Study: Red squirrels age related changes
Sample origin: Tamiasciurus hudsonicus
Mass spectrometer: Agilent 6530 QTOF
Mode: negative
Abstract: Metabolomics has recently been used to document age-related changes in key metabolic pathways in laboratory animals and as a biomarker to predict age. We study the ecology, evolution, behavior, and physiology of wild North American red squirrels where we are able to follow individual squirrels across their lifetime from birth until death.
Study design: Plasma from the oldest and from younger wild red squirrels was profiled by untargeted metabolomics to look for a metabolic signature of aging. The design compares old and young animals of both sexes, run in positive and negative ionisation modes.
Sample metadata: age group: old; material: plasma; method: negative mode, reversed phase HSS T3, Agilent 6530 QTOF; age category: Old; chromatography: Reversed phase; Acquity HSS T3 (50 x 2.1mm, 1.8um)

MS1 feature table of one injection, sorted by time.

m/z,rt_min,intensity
630.304,21.86,4.7e3
878.520,21.86,4.3e3
419.166,21.86,3.5e3
677.421,21.86,2.7e3
620.283,21.86,2.4e3
58.997,21.86,2.4e3
723.417,21.86,2.0e3
595.295,21.86,2.0e3
502.292,21.86,2.0e3
634.249,21.86,1.8e3
122.993,21.86,1.7e3
814.558,21.87,3.3e3
516.288,21.87,2.6e3
285.243,21.87,2.6e3
284.224,21.87,2.0e3
243.197,21.88,3.2e3
317.212,21.88,2.0e3
395.156,21.88,2.0e3
888.532,21.88,1.8e3
812.537,21.88,1.6e3
332.209,21.89,2.6e3
894.516,21.90,7.1e3
474.263,21.90,4.2e3
739.415,21.90,3.2e3
695.416,21.90,2.6e3
858.520,21.90,2.4e3
743.281,21.90,1.7e3
475.285,21.90,1.5e3
446.192,21.91,8.5e3
513.175,21.91,4.5e3
807.507,21.91,2.8e3
517.114,21.91,2.1e3
536.090,21.91,1.9e3
503.137,21.91,1.8e3
525.129,21.91,1.5e3
542.038,21.91,8.8e3
197.808,21.91,8.8e3
195.811,21.91,7.3e3
838.335,21.91,5.0e3
475.133,21.91,3.9e3
